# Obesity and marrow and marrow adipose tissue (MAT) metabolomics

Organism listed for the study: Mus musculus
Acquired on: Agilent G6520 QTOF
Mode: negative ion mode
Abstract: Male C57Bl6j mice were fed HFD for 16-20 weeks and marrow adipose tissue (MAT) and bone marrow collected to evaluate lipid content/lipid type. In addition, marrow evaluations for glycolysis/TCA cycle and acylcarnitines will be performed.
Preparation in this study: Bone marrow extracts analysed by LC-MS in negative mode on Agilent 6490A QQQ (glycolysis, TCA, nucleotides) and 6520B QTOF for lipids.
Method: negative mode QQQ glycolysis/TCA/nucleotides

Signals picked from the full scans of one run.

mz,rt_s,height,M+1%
513.293,1847,1.1e3,-
527.277,1847,6.9e2,-
329.926,1848,8.4e2,-
490.278,1849,8.2e2,-
263.057,1850,1.2e3,-
193.056,1850,8.1e2,-
276.054,1851,1.1e3,-
504.284,1852,8.5e2,-
171.140,1852,6.8e2,-
462.273,1853,9.4e2,-
214.917,1853,7.3e2,-
253.014,1854,1.1e3,-
444.976,1855,9.3e2,-
623.324,1855,8.3e2,-
527.281,1856,8.1e2,-
697.351,1856,7.0e2,-
531.295,1857,7.8e2,-
442.866,1857,7.5e2,-
275.109,1858,1.1e3,-
463.278,1858,8.8e2,-
423.091,1858,6.8e2,-
458.221,1860,7.1e2,-
635.361,1862,9.1e2,-
255.824,1863,1.1e3,-
285.100,1863,8.9e2,-
490.284,1863,7.9e2,-
289.099,1863,6.7e2,-
622.333,1864,7.4e2,-
449.290,1864,7.4e2,-
432.264,1864,6.7e2,-
276.052,1865,1.2e3,-
317.094,1865,9.1e2,-
445.240,1865,8.0e2,-
515.285,1866,1.3e3,-
136.892,1866,1.1e3,-
250.043,1866,1.0e3,-
370.874,1866,9.9e2,-
372.137,1866,7.9e2,-
513.295,1867,1.0e3,-
281.249,1867,8.4e2,-
407.279,1867,8.3e2,-
505.278,1867,7.8e2,47
318.069,1867,6.7e2,-
202.056,1868,6.9e2,-
671.333,1871,7.0e2,-
446.237,1872,6.8e2,-
263.056,1873,9.8e2,-
329.927,1873,8.4e2,-
473.270,1873,8.1e2,-
390.129,1873,6.9e2,-
516.283,1874,8.1e2,-
530.308,1874,6.8e2,-
331.100,1875,1.2e3,-
171.140,1875,9.0e2,-
291.102,1875,8.5e2,-
416.268,1875,7.5e2,-
285.049,1875,7.0e2,-
442.870,1875,6.7e2,-
501.264,1876,1.1e3,-
699.363,1877,6.9e2,-
317.096,1878,1.1e3,-
297.031,1878,8.3e2,-
505.276,1878,7.9e2,-
671.339,1878,7.2e2,-
622.322,1879,9.7e2,-
270.900,1879,8.7e2,-
505.286,1879,7.6e2,-
394.978,1879,7.6e2,-
531.297,1880,8.5e2,-
407.282,1881,7.5e2,-
255.826,1882,1.1e3,-
415.175,1882,6.7e2,-
276.934,1883,1.2e3,-
462.273,1883,8.1e2,-
269.251,1883,8.1e2,-
490.276,1883,6.9e2,-
390.129,1883,6.9e2,-
331.104,1885,1.3e3,-
227.205,1885,9.1e2,-
431.178,1886,9.4e2,-
285.102,1886,9.0e2,-
156.946,1886,7.4e2,-
263.058,1887,1.1e3,-
281.252,1887,9.7e2,-
293.892,1887,7.6e2,-
297.034,1887,7.0e2,-
430.976,1888,1.1e3,-
346.880,1888,1.0e3,-
280.986,1888,1.0e3,-
157.125,1888,8.8e2,-
111.004,1888,8.1e2,-
260.922,1888,7.9e2,-
527.280,1889,8.2e2,-
488.279,1891,1.2e3,-
285.098,1891,9.8e2,-
472.248,1891,8.9e2,-
367.069,1891,7.3e2,-
330.093,1892,7.0e2,-
463.271,1893,1.0e3,-
661.373,1893,7.2e2,-
458.222,1894,7.5e2,-
404.995,1894,6.7e2,-
328.020,1894,6.7e2,-
329.926,1895,7.9e2,-
365.029,1896,7.4e2,-
297.824,1896,6.8e2,-
259.921,1897,1.1e3,-
531.287,1897,7.5e2,-
673.348,1897,6.9e2,-
317.096,1898,8.1e2,-
504.278,1898,7.2e2,-
444.245,1899,7.2e2,-
171.139,1900,9.0e2,-
517.282,1901,9.4e2,-
199.805,1902,8.2e2,-
241.219,1903,1.1e3,-
623.324,1903,9.0e2,-
460.229,1903,6.9e2,-
389.121,1905,1.3e3,-
326.024,1905,1.2e3,-
313.908,1905,1.1e3,-
442.872,1905,8.2e2,-
156.949,1905,7.3e2,-
415.182,1905,6.6e2,-
195.034,1906,1.1e3,-
538.961,1906,6.9e2,-
370.871,1907,1.3e3,-
193.055,1907,7.8e2,-
272.890,1908,9.9e2,-
444.978,1908,8.7e2,-
219.848,1909,9.9e2,-
444.242,1910,9.0e2,-
346.094,1910,8.8e2,-
388.137,1911,1.1e3,-
331.106,1911,9.1e2,-
365.033,1912,7.6e2,-
294.892,1913,8.4e2,-
390.132,1914,8.6e2,-
346.880,1915,9.2e2,-
530.310,1915,6.9e2,-
265.150,1916,1.0e3,-
263.058,1917,1.1e3,-
472.255,1917,8.8e2,-
132.869,1917,7.4e2,-
473.264,1918,8.9e2,-
280.989,1918,8.4e2,-
214.917,1918,7.2e2,-
211.064,1918,6.7e2,-
230.988,1919,1.2e3,-
623.327,1919,1.0e3,-
513.291,1920,9.2e2,-
331.924,1920,8.7e2,-
195.033,1920,6.8e2,-
586.344,1921,8.7e2,-
389.125,1922,1.2e3,-
488.283,1922,1.0e3,-
270.902,1922,9.9e2,-
480.974,1922,7.1e2,-
352.860,1922,6.9e2,-
407.280,1923,6.8e2,-
193.058,1924,8.3e2,-
196.999,1924,6.9e2,-
250.040,1925,1.0e3,-
260.921,1925,8.7e2,-
291.102,1925,7.7e2,-
501.263,1927,1.1e3,-
473.272,1927,7.9e2,-
348.884,1927,6.6e2,-
513.297,1928,8.1e2,-
394.979,1928,7.8e2,-
214.917,1928,7.5e2,-
332.922,1930,1.3e3,-
326.024,1930,1.3e3,-
280.985,1930,1.0e3,-
317.102,1930,7.1e2,-
346.094,1931,6.9e2,-
288.069,1932,1.2e3,-
285.051,1932,6.9e2,-
270.902,1933,1.3e3,-
227.203,1933,1.1e3,-
265.151,1933,1.0e3,-
275.110,1933,9.4e2,-
297.155,1933,7.1e2,-
276.052,1935,1.3e3,-
297.031,1935,9.4e2,-
195.037,1935,8.1e2,-
157.124,1935,7.4e2,-
304.065,1936,1.1e3,-
486.257,1936,1.1e3,-
191.020,1936,9.1e2,-
235.926,1936,7.7e2,-
531.289,1936,7.6e2,-
480.976,1936,7.2e2,-
297.827,1938,9.0e2,-
430.981,1939,1.1e3,-
230.991,1939,1.1e3,-
440.877,1939,7.9e2,-
211.062,1939,6.9e2,-
341.033,1940,1.3e3,-
272.887,1940,1.2e3,-
233.062,1940,9.1e2,-
198.957,1940,1.1e3,-
313.915,1940,1.1e3,-
250.045,1940,9.6e2,-
442.869,1940,8.2e2,-
389.119,1940,8.1e2,-
403.001,1941,9.9e2,-
463.265,1941,9.0e2,-
394.981,1941,7.0e2,-
191.024,1943,8.4e2,-
446.241,1943,8.1e2,-
270.899,1943,8.0e2,-
270.937,1943,6.7e2,-
331.101,1944,9.8e2,-
338.899,1945,1.0e3,-
280.986,1945,9.4e2,-
255.824,1947,8.8e2,-
372.138,1947,8.2e2,-
472.248,1947,8.0e2,-
156.945,1947,6.7e2,-
318.067,1948,7.3e2,-
488.280,1950,1.1e3,-
529.287,1950,9.3e2,-
538.961,1950,8.9e2,-
157.125,1950,8.1e2,-
388.136,1951,1.3e3,-
291.101,1951,7.9e2,-
304.066,1952,1.1e3,-
294.895,1952,7.0e2,-
331.921,1952,6.7e2,-
346.100,1954,8.5e2,-
193.055,1954,7.7e2,-
253.220,1954,7.6e2,-
463.274,1956,9.2e2,-
317.094,1956,7.9e2,-
209.064,1957,1.0e3,-
663.357,1957,7.3e2,-
502.267,1957,7.1e2,-
488.276,1959,1.2e3,-
297.155,1959,7.0e2,-
473.265,1960,8.1e2,-
269.249,1960,7.0e2,-
529.295,1963,9.9e2,-
517.281,1963,8.9e2,39
516.287,1963,6.7e2,-
275.109,1965,9.6e2,-
502.260,1965,7.5e2,-
136.937,1966,8.5e2,-
433.296,1966,7.6e2,-
372.138,1967,7.9e2,-
444.981,1967,7.6e2,-
388.137,1968,1.1e3,-
276.934,1968,1.0e3,-
250.046,1969,1.1e3,-
474.248,1969,8.0e2,-
326.022,1971,1.2e3,-
326.025,1972,1.1e3,-
389.122,1972,9.3e2,-
265.152,1972,7.6e2,-
389.023,1972,6.9e2,-
502.264,1974,7.0e2,-
503.273,1975,1.2e3,52
259.924,1976,1.1e3,-
472.249,1976,9.6e2,-
317.095,1976,9.3e2,-
291.102,1976,7.3e2,-
527.283,1976,7.0e2,-
214.914,1979,7.5e2,-
365.029,1979,7.4e2,-
191.019,1979,7.2e2,-
293.894,1980,8.4e2,-
372.137,1980,8.1e2,-
394.978,1980,7.0e2,-
727.366,1980,6.8e2,-
171.142,1981,1.0e3,-
329.927,1981,7.0e2,-
193.054,1983,9.9e2,-
503.272,1985,1.0e3,-
517.279,1985,8.4e2,-
309.105,1986,7.8e2,-
445.227,1986,7.3e2,-
463.272,1987,7.9e2,-
473.265,1987,7.4e2,-
235.925,1987,6.8e2,-
337.899,1988,1.2e3,-
198.956,1988,1.1e3,-
370.872,1988,1.0e3,-
317.100,1988,8.2e2,-
365.033,1988,7.6e2,-
348.878,1988,7.1e2,-
191.022,1989,7.5e2,-
331.101,1990,1.2e3,-
338.899,1990,9.9e2,-
402.999,1990,9.0e2,-
291.098,1990,7.7e2,-
444.977,1990,7.5e2,-
335.905,1991,1.2e3,-
389.017,1991,7.1e2,-
338.902,1993,1.0e3,-
337.904,1993,8.7e2,-
389.124,1995,7.5e2,-
317.096,1996,8.4e2,-
502.258,1997,8.9e2,-
253.219,1997,7.1e2,-
515.279,1998,9.0e2,-
729.361,1998,8.1e2,-
180.992,1999,1.0e3,-
280.986,1999,9.3e2,-
293.893,1999,8.3e2,-
294.893,1999,7.0e2,-
538.961,1999,6.7e2,-
304.065,2000,1.2e3,-
326.024,2000,1.1e3,-
529.292,2000,9.6e2,-
191.020,2000,7.9e2,-
513.294,2001,8.9e2,-
444.981,2002,9.2e2,-
340.038,2002,7.5e2,-
293.181,2002,6.9e2,-
335.901,2003,1.1e3,-
288.067,2003,1.1e3,-
260.923,2003,8.4e2,-
233.061,2003,7.6e2,-
195.034,2004,9.2e2,-
432.267,2004,6.7e2,-
331.922,2006,8.7e2,-
330.089,2006,7.8e2,-
488.278,2007,1.0e3,-
501.262,2007,9.2e2,-
365.031,2007,8.0e2,-
389.125,2007,7.7e2,-
253.013,2009,9.5e2,-
111.002,2009,7.8e2,-
635.360,2009,7.4e2,-
367.055,2010,7.1e2,-
458.224,2010,7.0e2,-
486.254,2011,1.1e3,-
293.179,2012,7.4e2,-
177.041,2013,1.2e3,-
317.096,2013,8.7e2,-
250.042,2015,1.1e3,-
257.822,2015,9.2e2,-
433.294,2016,7.5e2,-
241.220,2017,8.5e2,-
285.100,2019,1.1e3,-
517.284,2019,8.1e2,-
317.090,2020,7.6e2,-
288.070,2021,1.1e3,-
297.032,2021,1.1e3,-
293.181,2021,7.9e2,-
331.102,2023,1.1e3,-
415.181,2023,7.3e2,-
265.150,2025,9.7e2,-
199.807,2026,1.3e3,-
253.021,2026,1.1e3,-
275.109,2026,9.7e2,-
250.038,2026,9.7e2,-
389.121,2026,8.2e2,-
195.038,2026,8.0e2,-
299.203,2026,7.0e2,-
241.217,2026,7.0e2,-
326.027,2027,9.3e2,-
462.271,2027,8.0e2,-
444.242,2028,8.2e2,-
388.137,2029,1.0e3,-
255.825,2029,8.6e2,-
253.221,2029,7.3e2,-
501.263,2030,8.8e2,-
503.278,2031,1.1e3,-
280.987,2031,7.0e2,-
288.067,2032,1.1e3,-
270.900,2032,7.2e2,-
372.139,2033,6.8e2,-
390.129,2034,6.9e2,-
463.274,2035,6.8e2,-
502.259,2035,6.7e2,-
177.040,2036,9.6e2,-
257.818,2036,7.5e2,-
388.135,2039,1.2e3,-
486.251,2039,9.0e2,-
262.066,2039,7.7e2,-
195.032,2039,7.4e2,-
276.053,2041,1.2e3,29
285.048,2041,6.7e2,-
332.921,2042,1.1e3,-
259.924,2042,9.6e2,-
265.147,2042,9.2e2,-
171.139,2042,8.5e2,-
227.203,2044,1.0e3,-
128.033,2044,7.5e2,-
257.822,2044,7.5e2,-
389.023,2044,7.5e2,-
253.019,2045,1.2e3,-
250.041,2045,1.1e3,-
501.271,2046,1.0e3,-
257.930,2048,1.2e3,-
502.264,2050,8.6e2,-
624.326,2050,7.8e2,-
177.040,2051,1.1e3,-
488.278,2052,9.2e2,-
